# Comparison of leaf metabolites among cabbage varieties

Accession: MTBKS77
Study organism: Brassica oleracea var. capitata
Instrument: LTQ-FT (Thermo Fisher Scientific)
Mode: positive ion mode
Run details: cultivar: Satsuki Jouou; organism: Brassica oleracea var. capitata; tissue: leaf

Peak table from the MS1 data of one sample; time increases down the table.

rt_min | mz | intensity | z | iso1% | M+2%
51.98 | 1101.767 | 1.2e4 | - | - | -
51.98 | 778.556 | 1.2e4 | - | - | -
51.98 | 597.488 | 8.3e3 | - | - | -
52.01 | 961.586 | 4.8e4 | - | - | -
52.01 | 956.661 | 1.1e4 | - | - | -
52.01 | 657.266 | 7.8e3 | - | - | -
52.04 | 308.000 | 4.5e4 | - | - | -
52.04 | 958.637 | 3.1e4 | - | - | -
52.04 | 970.646 | 1.5e4 | - | - | -
52.04 | 1141.575 | 8.8e3 | - | - | -
52.07 | 616.502 | 3.9e4 | - | - | -
52.07 | 1139.574 | 2.1e4 | - | - | -
52.07 | 630.192 | 1.0e4 | - | - | -
52.10 | 962.590 | 2.9e4 | 1 | 58 | -
52.10 | 470.357 | 1.3e4 | - | - | -
52.10 | 778.230 | 9.2e3 | - | - | -
52.12 | 956.572 | 2.1e4 | - | - | -
52.12 | 266.232 | 1.6e4 | - | - | -
52.12 | 1107.706 | 1.3e4 | - | - | -
52.15 | 381.035 | 4.7e4 | - | - | -
52.15 | 1451.954 | 1.2e4 | - | - | -
52.15 | 1382.400 | 1.1e4 | - | - | -
52.18 | 1280.716 | 1.4e4 | - | - | -
52.18 | 977.559 | 1.3e4 | 1 | 75 | -
52.18 | 1384.398 | 1.0e4 | 1 | 84 | -
52.18 | 998.289 | 1.0e4 | - | - | -
52.18 | 377.050 | 9.1e3 | - | - | -
52.21 | 482.405 | 1.8e4 | - | - | -
52.21 | 1123.793 | 1.4e4 | - | - | -
52.21 | 778.556 | 9.5e3 | - | - | -
52.21 | 758.570 | 8.7e3 | - | - | -
52.21 | 810.939 | 8.6e3 | - | - | -
52.23 | 844.679 | 2.9e4 | - | - | -
52.23 | 469.354 | 2.2e4 | - | - | -
52.23 | 1125.541 | 7.9e3 | - | - | -
52.26 | 842.714 | 1.1e4 | - | - | -
52.29 | 309.997 | 3.2e4 | - | - | -
52.29 | 469.400 | 2.5e4 | - | - | -
52.29 | 352.321 | 1.9e4 | - | - | -
52.29 | 379.046 | 1.7e4 | - | - | -
52.29 | 1450.942 | 1.0e4 | - | - | -
52.29 | 810.437 | 9.9e3 | - | - | -
52.29 | 1102.636 | 7.5e3 | - | - | -
52.32 | 308.000 | 4.2e4 | - | - | -
52.32 | 1231.749 | 1.5e4 | - | - | -
52.32 | 1140.699 | 1.3e4 | - | - | -
52.32 | 865.658 | 1.2e4 | - | - | -
52.32 | 729.369 | 1.0e4 | - | - | -
52.32 | 1123.825 | 8.7e3 | - | - | -
52.32 | 235.187 | 6.7e3 | - | - | -
52.38 | 1124.721 | 5.2e4 | - | - | -
52.38 | 381.035 | 4.7e4 | - | - | -
52.40 | 1127.692 | 1.4e4 | - | - | -
52.40 | 237.187 | 1.2e4 | - | - | -
52.43 | 1141.660 | 5.7e4 | - | - | -
52.43 | 609.269 | 2.2e4 | - | - | -
52.43 | 794.536 | 2.2e4 | 1 | 42 | -
52.43 | 381.026 | 7.6e3 | - | - | -
52.43 | 702.230 | 7.3e3 | - | - | -
52.45 | 842.626 | 2.5e4 | 1 | 49 | -
52.45 | 776.233 | 2.0e4 | - | - | -
52.45 | 998.289 | 1.3e4 | - | - | -
52.45 | 223.571 | 1.1e4 | - | - | -
52.45 | 1118.765 | 8.8e3 | - | - | -
52.48 | 842.653 | 2.1e4 | 1 | 55 | -
52.48 | 1385.826 | 2.0e4 | 1 | 98 | -
52.48 | 924.271 | 1.5e4 | - | - | -
52.48 | 778.511 | 1.5e4 | - | - | -
52.48 | 1385.398 | 1.3e4 | - | - | -
52.48 | 1140.734 | 7.6e3 | - | - | -
52.50 | 796.584 | 1.4e4 | - | - | -
52.50 | 1089.522 | 1.1e4 | - | - | -
52.50 | 795.565 | 8.8e3 | - | - | -
52.53 | 1383.398 | 1.5e4 | - | - | -
52.53 | 1124.797 | 1.1e4 | - | - | -
52.55 | 607.249 | 3.4e4 | - | - | -
52.55 | 1123.535 | 3.2e4 | - | - | -
52.55 | 610.297 | 1.3e4 | - | - | -
52.55 | 727.348 | 1.2e4 | - | - | -
52.55 | 1218.774 | 1.0e4 | - | - | -
52.55 | 799.518 | 7.7e3 | - | - | -
52.58 | 799.534 | 3.7e4 | 1 | 52 | -
52.58 | 655.276 | 2.1e4 | - | - | -
52.58 | 1122.645 | 2.1e4 | - | - | -
52.58 | 629.274 | 1.5e4 | - | - | -
52.60 | 1124.721 | 5.9e4 | - | - | -
52.60 | 1215.566 | 3.1e4 | 1 | 89 | 40
52.60 | 236.186 | 1.5e4 | - | - | -
52.60 | 1382.398 | 1.2e4 | - | - | -
52.60 | 608.329 | 6.8e3 | - | - | -
52.63 | 1214.581 | 1.4e4 | - | - | -
52.63 | 608.252 | 1.2e4 | - | - | -
52.65 | 308.000 | 3.4e4 | - | - | -
52.65 | 1124.756 | 3.2e4 | 1 | 43 | -
52.65 | 726.343 | 2.5e4 | - | - | -
52.65 | 815.507 | 2.1e4 | - | - | -
52.65 | 1119.776 | 6.6e3 | - | - | -
52.68 | 725.375 | 2.8e4 | - | - | -
52.68 | 1444.405 | 1.5e4 | - | - | -
52.68 | 235.161 | 8.4e3 | - | - | -
52.70 | 794.562 | 2.1e4 | - | - | -
52.70 | 1384.398 | 1.6e4 | - | - | -
52.70 | 1213.578 | 1.6e4 | - | - | -
52.70 | 1014.500 | 1.4e4 | - | - | -
52.70 | 1121.732 | 1.0e4 | - | - | -
52.73 | 1140.700 | 1.4e4 | - | - | -
52.73 | 1123.826 | 1.2e4 | - | - | -
52.75 | 376.021 | 2.1e4 | - | - | -
52.75 | 397.383 | 1.5e4 | - | - | -
52.75 | 609.269 | 1.5e4 | - | - | -
52.75 | 235.186 | 1.3e4 | - | - | -
52.77 | 382.029 | 3.0e4 | - | - | -
52.77 | 1121.642 | 2.4e4 | - | - | -
52.77 | 818.914 | 1.5e4 | - | - | -
52.77 | 378.018 | 1.4e4 | - | - | -
52.77 | 541.281 | 1.2e4 | - | - | -
52.77 | 1317.753 | 9.7e3 | - | - | -
52.77 | 376.051 | 9.2e3 | - | - | -
52.77 | 726.408 | 8.1e3 | - | - | -
52.80 | 235.165 | 2.3e4 | - | - | -
52.80 | 609.228 | 7.9e3 | - | - | -
52.80 | 1126.732 | 6.9e3 | - | - | -
52.82 | 1369.384 | 2.5e4 | - | - | -
52.82 | 1371.382 | 2.5e4 | - | - | -
52.82 | 864.655 | 2.4e4 | - | - | -
52.82 | 266.233 | 1.6e4 | - | - | -
52.82 | 630.191 | 1.4e4 | - | - | -
52.82 | 843.656 | 8.2e3 | - | - | -
52.85 | 842.634 | 1.1e4 | 1 | 68 | -
52.85 | 1443.403 | 8.8e3 | - | - | -
52.87 | 703.213 | 2.0e4 | 1 | 64 | -
52.90 | 865.657 | 1.6e4 | - | - | -
52.90 | 810.436 | 1.3e4 | - | - | -
52.90 | 729.370 | 1.2e4 | - | - | -
52.92 | 817.660 | 3.7e4 | - | - | -
52.92 | 1495.720 | 1.5e4 | - | - | -
52.92 | 1015.502 | 1.1e4 | - | - | -
52.92 | 925.273 | 1.0e4 | 1 | 71 | -
52.92 | 702.182 | 8.7e3 | - | - | -
52.92 | 728.339 | 7.8e3 | - | - | -
52.92 | 1141.703 | 6.7e3 | - | - | -
52.95 | 816.614 | 1.2e4 | - | - | -
52.95 | 852.249 | 1.0e4 | - | - | -
52.97 | 309.998 | 2.8e4 | - | - | -
52.97 | 397.383 | 1.7e4 | - | - | -
52.97 | 377.046 | 1.1e4 | - | - | -
52.97 | 709.481 | 1.0e4 | - | - | -
52.97 | 1373.378 | 8.7e3 | - | - | -
53.00 | 702.214 | 4.4e4 | - | - | -
53.00 | 726.300 | 2.0e4 | - | - | -
53.00 | 378.018 | 2.0e4 | - | - | -
53.00 | 470.357 | 1.3e4 | - | - | -
53.00 | 1231.753 | 9.9e3 | - | - | -
53.02 | 1106.672 | 3.3e4 | - | - | -
53.02 | 796.594 | 1.4e4 | - | - | -
53.02 | 816.639 | 1.3e4 | - | - | -
53.02 | 556.173 | 1.3e4 | - | - | -
53.02 | 1139.694 | 1.3e4 | - | - | -
53.02 | 311.994 | 1.1e4 | - | - | -
53.02 | 381.028 | 9.0e3 | - | - | -
53.02 | 1083.621 | 7.2e3 | - | - | -
53.05 | 235.165 | 3.4e4 | - | - | -
53.05 | 850.252 | 2.2e4 | - | - | -
53.05 | 810.939 | 1.1e4 | - | - | -
53.05 | 1425.926 | 1.1e4 | - | - | -
53.05 | 379.047 | 1.0e4 | - | - | -
53.05 | 1126.618 | 9.4e3 | - | - | -
53.05 | 1125.541 | 8.6e3 | - | - | -
53.07 | 1139.732 | 1.2e4 | - | - | -
53.07 | 1121.735 | 9.9e3 | - | - | -
53.10 | 376.021 | 2.5e4 | - | - | -
53.10 | 555.175 | 1.6e4 | - | - | -
53.10 | 377.047 | 1.5e4 | - | - | -
53.10 | 378.048 | 1.0e4 | - | - | -
53.10 | 810.454 | 7.3e3 | - | - | -
53.10 | 1125.797 | 7.1e3 | - | - | -
53.12 | 223.570 | 7.7e3 | - | - | -
53.15 | 1124.721 | 5.9e4 | - | - | -
53.15 | 497.111 | 1.3e4 | - | - | -
53.15 | 727.395 | 1.3e4 | - | - | -
53.15 | 726.407 | 9.2e3 | - | - | -
53.17 | 728.366 | 5.0e4 | - | - | -
53.17 | 382.029 | 2.7e4 | - | - | -
53.17 | 838.639 | 1.4e4 | - | - | -
53.17 | 1443.401 | 9.5e3 | - | - | -
53.20 | 818.665 | 9.2e3 | - | - | -
53.23 | 308.000 | 4.1e4 | - | - | -
53.23 | 727.329 | 3.3e4 | 1 | 20 | -
53.23 | 816.640 | 2.2e4 | - | - | -
53.23 | 797.599 | 8.8e3 | - | - | -
53.23 | 223.573 | 8.5e3 | - | - | -
53.25 | 495.114 | 5.6e4 | - | - | -
53.25 | 1123.752 | 4.7e4 | - | - | -
53.25 | 378.018 | 1.5e4 | - | - | -
53.25 | 885.553 | 1.1e4 | - | - | -
53.28 | 309.997 | 2.5e4 | - | - | -
53.28 | 1123.793 | 1.5e4 | - | - | -
53.28 | 495.099 | 7.1e3 | - | - | -
53.30 | 726.391 | 2.9e4 | - | - | -
53.30 | 1385.395 | 1.3e4 | - | - | -
53.33 | 1140.700 | 8.4e3 | - | - | -
53.33 | 1141.580 | 6.6e3 | - | - | -
53.35 | 235.165 | 4.4e4 | 1 | 20 | -
53.35 | 1142.660 | 2.4e4 | - | - | -
53.35 | 1253.534 | 1.5e4 | - | - | -
53.35 | 726.524 | 7.4e3 | - | - | -
53.38 | 811.920 | 2.5e4 | - | - | -
53.38 | 430.371 | 2.0e4 | - | - | -
53.38 | 727.302 | 7.6e3 | - | - | -
53.40 | 493.117 | 5.0e4 | - | - | -
53.40 | 1370.382 | 2.5e4 | - | - | -
53.40 | 727.511 | 1.8e4 | - | - | -
53.40 | 266.232 | 1.6e4 | - | - | -
53.40 | 1317.752 | 1.4e4 | 1 | 80 | -
53.40 | 1124.797 | 1.3e4 | - | - | -
53.40 | 1361.262 | 6.8e3 | - | - | -
53.43 | 308.000 | 3.6e4 | - | - | -
53.43 | 1218.774 | 1.7e4 | 1 | 64 | -
53.43 | 777.233 | 1.1e4 | - | - | -
53.46 | 309.997 | 2.9e4 | - | - | -
53.46 | 496.117 | 1.3e4 | - | - | -
53.46 | 1382.399 | 1.0e4 | - | - | -
53.46 | 610.306 | 6.7e3 | - | - | -
53.48 | 726.507 | 4.8e4 | - | - | -
53.48 | 1107.675 | 1.6e4 | - | - | -
53.48 | 223.574 | 1.4e4 | - | - | -
53.48 | 811.903 | 9.0e3 | - | - | -
53.48 | 696.348 | 8.0e3 | - | - | -
53.51 | 235.166 | 4.0e4 | - | - | -
53.51 | 731.462 | 1.5e4 | - | - | -
53.51 | 494.120 | 1.3e4 | - | - | -
53.51 | 925.272 | 1.0e4 | - | - | -
53.51 | 707.464 | 8.7e3 | - | - | -
53.53 | 1105.668 | 5.0e4 | - | - | -
53.53 | 1139.618 | 1.6e4 | 1 | 44 | -
53.53 | 852.249 | 1.2e4 | - | - | -
53.56 | 1315.739 | 1.5e4 | - | - | -
53.56 | 1495.729 | 1.5e4 | - | - | -
53.56 | 377.046 | 1.4e4 | - | - | -
53.56 | 237.187 | 1.1e4 | - | - | -
53.59 | 376.022 | 1.6e4 | - | - | -
53.59 | 924.271 | 1.5e4 | - | - | -
53.61 | 727.348 | 2.2e4 | - | - | -
53.61 | 709.481 | 1.1e4 | - | - | -
53.61 | 235.161 | 7.3e3 | - | - | -
53.64 | 382.029 | 3.0e4 | - | - | -
53.64 | 1015.500 | 1.2e4 | - | - | -
53.64 | 1000.290 | 1.0e4 | - | - | -
53.64 | 729.370 | 1.0e4 | - | - | -
53.64 | 1101.631 | 7.0e3 | - | - | -
53.67 | 493.117 | 4.4e4 | - | - | -
53.67 | 266.232 | 1.7e4 | - | - | -
53.69 | 308.000 | 3.8e4 | - | - | -
53.69 | 617.420 | 2.0e4 | - | - | -
53.69 | 1088.522 | 8.4e3 | - | - | -
53.74 | 235.165 | 4.8e4 | - | - | -
53.74 | 599.409 | 4.5e4 | 1 | 38 | -
53.74 | 496.421 | 1.2e4 | - | - | -
53.74 | 644.590 | 1.0e4 | - | - | -
53.74 | 610.306 | 8.4e3 | - | - | -
53.74 | 381.030 | 6.9e3 | - | - | -
53.77 | 609.270 | 2.4e4 | - | - | -
53.80 | 610.296 | 9.1e3 | - | - | -
53.80 | 810.840 | 7.3e3 | - | - | -
53.82 | 1368.383 | 1.8e4 | - | - | -
53.85 | 381.035 | 4.2e4 | 1 | 17 | -
53.85 | 1147.329 | 9.7e3 | - | - | -
53.87 | 628.499 | 1.8e4 | - | - | -
53.90 | 1141.572 | 7.7e3 | - | - | -
53.93 | 308.000 | 3.3e4 | - | - | -
53.93 | 376.022 | 2.0e4 | - | - | -
53.93 | 998.289 | 1.1e4 | - | - | -
53.93 | 1123.506 | 1.0e4 | - | - | -
53.93 | 452.394 | 8.3e3 | - | - | -
53.95 | 309.997 | 2.7e4 | - | - | -
53.95 | 469.354 | 2.4e4 | - | - | -
53.95 | 235.185 | 1.3e4 | - | - | -
53.98 | 1318.756 | 7.7e3 | - | - | -
54.01 | 266.232 | 1.9e4 | - | - | -
54.01 | 1124.796 | 1.1e4 | - | - | -
54.01 | 810.938 | 9.0e3 | 2 | 72 | -
54.01 | 1119.766 | 6.9e3 | - | - | -
54.03 | 630.191 | 1.2e4 | - | - | -
54.03 | 778.229 | 9.7e3 | - | - | -
54.03 | 1140.732 | 7.6e3 | - | - | -
54.06 | 810.900 | 2.8e4 | - | - | -
54.06 | 584.473 | 1.4e4 | - | - | -
54.06 | 311.001 | 1.1e4 | - | - | -
54.06 | 610.272 | 8.9e3 | - | - | -
54.06 | 1089.519 | 8.8e3 | - | - | -
54.06 | 377.050 | 7.2e3 | - | - | -
54.08 | 235.165 | 4.0e4 | - | - | -
54.08 | 1384.398 | 1.2e4 | - | - | -
54.11 | 308.000 | 3.2e4 | - | - | -
54.11 | 359.740 | 1.2e4 | - | - | -
54.11 | 1315.736 | 9.5e3 | - | - | -
54.11 | 1085.693 | 8.6e3 | - | - | -
54.11 | 1373.380 | 8.2e3 | - | - | -
54.14 | 726.407 | 7.8e3 | - | - | -
54.17 | 359.752 | 1.2e4 | - | - | -
54.19 | 540.447 | 1.5e4 | - | - | -
54.19 | 223.576 | 9.9e3 | - | - | -
54.22 | 768.553 | 3.2e4 | - | - | -
54.22 | 1357.794 | 2.8e4 | - | - | -
54.22 | 1124.542 | 2.1e4 | - | - | -
54.22 | 266.232 | 1.6e4 | - | - | -
54.22 | 780.564 | 1.3e4 | - | - | -
54.22 | 888.581 | 1.2e4 | - | - | -
54.22 | 1014.498 | 1.2e4 | - | - | -
54.25 | 866.599 | 1.9e4 | - | - | -
54.25 | 1184.674 | 1.6e4 | 2 | 128 | -
54.28 | 771.502 | 5.3e4 | 1 | 44 | -
54.28 | 309.998 | 2.4e4 | - | - | -
54.28 | 729.369 | 9.8e3 | - | - | -
54.28 | 826.561 | 7.7e3 | - | - | -
54.28 | 1140.621 | 7.3e3 | - | - | -
54.31 | 587.467 | 5.0e4 | 1 | 41 | -
54.31 | 709.481 | 1.2e4 | - | - | -
54.34 | 766.532 | 2.9e4 | 1 | 54 | -
54.34 | 1358.798 | 2.8e4 | 1 | 50 | -
54.34 | 766.509 | 2.7e4 | 1 | 46 | 19
54.34 | 787.476 | 1.8e4 | 1 | 62 | -
54.34 | 766.582 | 8.4e3 | - | - | -
54.34 | 769.555 | 7.3e3 | - | - | -
54.36 | 749.520 | 2.1e4 | 1 | 34 | -
54.36 | 716.567 | 1.9e4 | - | - | -
54.39 | 266.232 | 1.6e4 | - | - | -
54.39 | 1372.381 | 1.5e4 | - | - | -
54.42 | 766.565 | 1.6e4 | 1 | 59 | -
54.42 | 1126.552 | 1.0e4 | - | - | -
54.42 | 867.602 | 9.9e3 | - | - | -
54.42 | 824.542 | 9.1e3 | - | - | -
54.45 | 379.048 | 6.9e3 | - | - | -
54.48 | 470.357 | 1.4e4 | - | - | -
54.48 | 926.563 | 1.2e4 | - | - | -
54.48 | 223.578 | 6.8e3 | - | - | -
54.51 | 382.029 | 2.8e4 | - | - | -
54.51 | 378.018 | 1.1e4 | - | - | -
54.51 | 1125.546 | 9.6e3 | - | - | -
54.51 | 704.210 | 8.2e3 | - | - | -
54.51 | 1085.692 | 7.0e3 | - | - | -
54.54 | 707.464 | 1.3e4 | - | - | -
54.54 | 926.531 | 8.7e3 | - | - | -
54.54 | 1114.724 | 7.7e3 | - | - | -
54.56 | 309.997 | 2.6e4 | - | - | -
54.56 | 931.540 | 1.8e4 | - | - | -
54.56 | 311.995 | 9.6e3 | - | - | -
54.56 | 381.030 | 9.1e3 | - | - | -
54.56 | 223.576 | 9.0e3 | - | - | -
54.56 | 610.306 | 7.6e3 | - | - | -
54.59 | 1132.740 | 2.4e4 | - | - | -
54.62 | 235.165 | 2.2e4 | - | - | -
54.62 | 641.270 | 9.6e3 | - | - | -
54.65 | 1123.510 | 9.6e3 | - | - | -
54.65 | 778.229 | 8.1e3 | - | - | -
54.65 | 1101.611 | 7.7e3 | - | - | -
54.67 | 726.344 | 2.1e4 | 1 | 45 | -
54.67 | 266.232 | 1.7e4 | - | - | -
54.67 | 1219.778 | 1.4e4 | - | - | -
54.67 | 1126.620 | 7.8e3 | - | - | -
54.70 | 1015.500 | 7.7e3 | - | - | -
54.70 | 644.593 | 6.7e3 | - | - | -
54.76 | 845.692 | 2.0e4 | 1 | 42 | -
54.76 | 811.919 | 1.7e4 | - | - | -
54.76 | 1382.399 | 9.6e3 | - | - | -
54.76 | 584.473 | 9.6e3 | - | - | -
54.78 | 497.111 | 1.0e4 | - | - | -
54.81 | 777.233 | 1.1e4 | - | - | -
54.81 | 934.625 | 1.0e4 | - | - | -
54.81 | 540.446 | 9.6e3 | - | - | -
54.81 | 223.574 | 7.1e3 | - | - | -
54.84 | 1123.825 | 6.7e3 | - | - | -
54.87 | 844.689 | 3.6e4 | - | - | -
54.87 | 381.035 | 3.3e4 | 1 | 17 | -
54.87 | 939.603 | 1.4e4 | - | - | -
54.87 | 864.654 | 1.3e4 | - | - | -
54.87 | 223.576 | 8.8e3 | - | - | -
54.89 | 1100.714 | 4.0e4 | - | - | -
54.89 | 934.648 | 3.8e4 | 1 | 57 | -
54.89 | 381.025 | 7.3e3 | - | - | -
54.92 | 842.624 | 1.1e4 | - | - | -
54.92 | 1443.404 | 9.5e3 | - | - | -
54.92 | 842.653 | 6.9e3 | - | - | -
54.95 | 235.165 | 2.5e4 | - | - | -
55.03 | 469.354 | 3.5e4 | - | - | -
55.03 | 378.016 | 2.5e4 | - | - | -
55.03 | 235.174 | 2.0e4 | - | - | -
55.03 | 359.743 | 1.5e4 | - | - | -
55.03 | 380.047 | 9.5e3 | - | - | -
55.06 | 311.994 | 6.0e4 | - | - | -
55.06 | 378.018 | 5.9e4 | - | - | -
55.06 | 540.931 | 3.9e4 | - | - | -
55.06 | 657.267 | 2.9e4 | - | - | -
55.06 | 359.751 | 1.9e4 | - | - | -
55.06 | 269.814 | 1.5e4 | - | - | -
55.06 | 611.267 | 1.3e4 | - | - | -
55.06 | 551.331 | 1.1e4 | - | - | -
55.06 | 1102.776 | 1.0e4 | - | - | -
55.09 | 1495.716 | 1.7e4 | - | - | -
55.09 | 235.172 | 1.1e4 | - | - | -
